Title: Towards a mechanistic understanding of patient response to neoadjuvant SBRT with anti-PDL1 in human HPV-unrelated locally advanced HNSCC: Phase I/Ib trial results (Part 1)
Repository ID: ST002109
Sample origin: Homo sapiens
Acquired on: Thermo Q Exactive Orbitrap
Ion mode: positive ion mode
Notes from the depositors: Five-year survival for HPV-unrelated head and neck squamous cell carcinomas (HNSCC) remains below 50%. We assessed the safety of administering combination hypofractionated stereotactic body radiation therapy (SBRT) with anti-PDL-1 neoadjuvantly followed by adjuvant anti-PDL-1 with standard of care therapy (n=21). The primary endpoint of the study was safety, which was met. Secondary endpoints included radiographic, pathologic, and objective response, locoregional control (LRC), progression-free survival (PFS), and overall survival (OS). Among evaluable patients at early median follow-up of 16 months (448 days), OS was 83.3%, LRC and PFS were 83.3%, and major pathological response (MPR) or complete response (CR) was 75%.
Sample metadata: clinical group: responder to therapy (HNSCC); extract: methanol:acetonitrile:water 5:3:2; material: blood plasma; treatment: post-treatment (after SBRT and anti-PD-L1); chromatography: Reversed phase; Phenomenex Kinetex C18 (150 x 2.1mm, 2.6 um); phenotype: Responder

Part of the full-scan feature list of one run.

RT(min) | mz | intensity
1.95 | 336.278 | 3.4e4
1.95 | 83.044 | 2.7e4
1.95 | 139.988 | 2.6e4
1.96 | 244.191 | 2.8e5
1.96 | 144.982 | 2.7e5
1.96 | 466.316 | 1.6e5
1.96 | 343.285 | 1.4e5
1.96 | 480.308 | 1.3e5
1.96 | 83.081 | 1.2e5
1.96 | 251.128 | 1.2e5
1.96 | 814.686 | 1.0e5
1.96 | 744.553 | 9.8e4
1.96 | 255.206 | 9.6e4
1.96 | 730.538 | 6.8e4
1.96 | 123.117 | 6.1e4
1.96 | 677.551 | 5.6e4
1.96 | 812.613 | 5.2e4
1.96 | 835.603 | 4.3e4
1.96 | 791.562 | 4.2e4
1.96 | 796.583 | 4.2e4
1.96 | 167.143 | 4.0e4
1.96 | 235.133 | 3.5e4
1.96 | 87.045 | 3.5e4
1.96 | 107.086 | 3.3e4
1.96 | 197.117 | 3.1e4
1.96 | 342.264 | 1.5e5
1.96 | 85.068 | 1.0e5
1.96 | 315.264 | 7.6e4
1.96 | 343.267 | 7.5e4
1.96 | 570.355 | 6.9e4
1.96 | 89.069 | 5.6e4
1.96 | 185.154 | 5.0e4
1.96 | 772.583 | 5.0e4
1.96 | 215.164 | 4.4e4
1.96 | 450.321 | 3.6e4
1.96 | 245.211 | 3.3e4
1.96 | 144.138 | 3.2e4
1.96 | 103.132 | 3.0e4
1.97 | 240.232 | 1.4e5
1.97 | 224.100 | 1.0e5
1.97 | 301.285 | 9.8e4
1.97 | 151.112 | 9.8e4
1.97 | 227.200 | 6.8e4
1.97 | 231.159 | 4.1e4
1.97 | 285.290 | 3.6e4
1.99 | 83.040 | 1.3e5
1.99 | 214.180 | 1.2e5
1.99 | 241.107 | 8.2e4
1.99 | 209.154 | 6.7e4
1.99 | 747.608 | 4.1e4
1.99 | 157.050 | 2.7e4
1.99 | 154.050 | 2.2e4
1.99 | 342.278 | 8.5e4
1.99 | 322.186 | 7.6e4
1.99 | 368.279 | 7.4e4
1.99 | 331.248 | 7.2e4
1.99 | 302.215 | 6.4e4
1.99 | 155.143 | 4.6e4
1.99 | 203.091 | 4.2e4
1.99 | 794.603 | 2.8e4
1.99 | 550.386 | 2.5e4
1.99 | 279.231 | 2.5e4
1.99 | 132.056 | 2.4e4
1.99 | 83.090 | 2.3e4
1.99 | 311.222 | 1.8e4
2.00 | 83.487 | 1.1e5
2.00 | 170.081 | 3.6e4
2.00 | 747.572 | 2.9e4
2.00 | 81.071 | 2.2e4
2.00 | 242.284 | 2.1e4
2.00 | 174.128 | 1.6e4
2.01 | 134.060 | 2.6e4
2.01 | 718.537 | 2.0e4
2.01 | 546.355 | 2.7e5
2.01 | 832.583 | 8.0e4
2.01 | 345.283 | 6.3e4
2.01 | 227.164 | 6.3e4
2.01 | 295.227 | 5.5e4
2.01 | 272.258 | 3.6e4
2.01 | 313.237 | 2.9e4
2.01 | 572.371 | 2.8e4
2.01 | 174.012 | 2.6e4
2.01 | 740.522 | 2.6e4
2.01 | 818.590 | 2.5e4
2.01 | 650.438 | 2.4e4
2.01 | 132.531 | 2.2e4
2.01 | 773.587 | 2.1e4
2.01 | 207.174 | 2.0e4
2.01 | 200.237 | 1.8e4
2.01 | 195.102 | 1.7e4
2.01 | 239.164 | 1.7e4
2.01 | 194.154 | 1.6e4
2.01 | 584.205 | 1.4e4
2.02 | 83.041 | 1.0e5
2.02 | 526.293 | 8.1e4
2.02 | 356.279 | 7.4e4
2.02 | 197.165 | 5.1e4
2.02 | 163.075 | 4.2e4
2.02 | 150.128 | 3.7e4
2.02 | 122.097 | 2.9e4
2.02 | 221.154 | 2.8e4
2.02 | 731.540 | 2.6e4
2.02 | 190.050 | 2.6e4
2.02 | 136.022 | 2.4e4
2.02 | 281.165 | 2.4e4
2.02 | 737.577 | 2.2e4
2.02 | 772.619 | 2.1e4
2.02 | 239.128 | 2.1e4
2.02 | 173.078 | 1.8e4
2.02 | 230.248 | 1.6e5
2.02 | 254.248 | 1.1e5
2.02 | 277.128 | 8.0e4
2.02 | 163.112 | 4.9e4
2.02 | 194.525 | 3.2e4
2.02 | 108.081 | 3.1e4
2.02 | 338.341 | 2.9e4
2.02 | 797.587 | 2.5e4
2.02 | 149.133 | 2.5e4
2.02 | 205.086 | 2.3e4
2.02 | 159.084 | 2.2e4
2.02 | 81.018 | 1.8e4
2.02 | 776.577 | 1.8e4
2.03 | 534.295 | 4.3e4
2.03 | 214.253 | 2.8e4
2.03 | 814.629 | 2.5e4
2.03 | 120.081 | 2.4e4
2.03 | 136.112 | 1.9e4
2.03 | 344.279 | 1.8e5
2.03 | 454.292 | 1.7e5
2.03 | 229.180 | 2.9e4
2.03 | 777.610 | 2.5e4
2.03 | 387.253 | 2.4e4
2.03 | 357.280 | 2.2e4
2.03 | 175.148 | 2.1e4
2.03 | 610.183 | 1.7e4
2.04 | 268.263 | 6.0e4
2.04 | 358.295 | 6.0e4
2.04 | 233.111 | 4.6e4
2.04 | 273.253 | 3.4e4
2.04 | 394.295 | 2.5e4
2.04 | 115.112 | 1.8e4
2.04 | 373.274 | 1.2e4
2.05 | 146.980 | 1.5e5
2.05 | 269.259 | 1.3e5
2.05 | 370.295 | 8.0e4
2.05 | 191.164 | 6.8e4
2.05 | 217.105 | 5.3e4
2.05 | 109.065 | 4.0e4
2.05 | 87.045 | 2.0e4
2.05 | 246.152 | 2.0e4
2.05 | 352.291 | 2.0e4
2.05 | 121.101 | 2.0e4
2.05 | 414.300 | 1.9e4
2.05 | 271.242 | 5.1e4
2.05 | 177.164 | 3.6e4
2.06 | 251.128 | 2.3e5
2.06 | 279.093 | 2.1e5
2.06 | 450.321 | 9.1e4
2.06 | 209.117 | 7.0e4
2.06 | 432.311 | 5.1e4
2.06 | 192.138 | 3.9e4
2.06 | 463.232 | 3.5e4
2.06 | 302.305 | 2.9e4
2.06 | 105.111 | 2.9e4
2.06 | 195.174 | 2.6e4
2.06 | 526.264 | 2.3e4
2.06 | 269.266 | 1.8e4
2.06 | 465.285 | 1.5e4
2.06 | 725.556 | 8.5e3
2.07 | 83.082 | 4.8e4
2.07 | 269.138 | 3.1e4
2.07 | 83.041 | 2.5e4
2.07 | 255.206 | 1.0e4
2.07 | 766.537 | 9.4e3
2.07 | 241.104 | 8.1e3
2.08 | 500.321 | 1.4e4
2.08 | 451.324 | 2.3e4
2.08 | 270.315 | 1.6e4
2.08 | 247.097 | 1.3e4
2.08 | 331.002 | 1.1e4
2.08 | 225.148 | 9.3e3
2.09 | 311.185 | 2.8e4
2.09 | 194.154 | 1.1e4
2.09 | 795.572 | 8.1e3
2.09 | 391.284 | 6.2e3
2.10 | 327.008 | 5.3e4
2.10 | 329.005 | 4.3e4
2.10 | 305.222 | 4.2e4
2.10 | 252.131 | 3.8e4
2.10 | 387.193 | 3.8e4
2.10 | 283.238 | 3.5e4
2.10 | 156.042 | 3.3e4
2.10 | 82.638 | 3.2e4
2.10 | 122.925 | 1.8e4
2.10 | 83.085 | 1.3e4
2.10 | 354.319 | 1.3e4
2.10 | 153.139 | 1.2e4
2.10 | 134.097 | 1.2e4
2.10 | 258.206 | 1.2e4
2.10 | 87.056 | 1.2e4
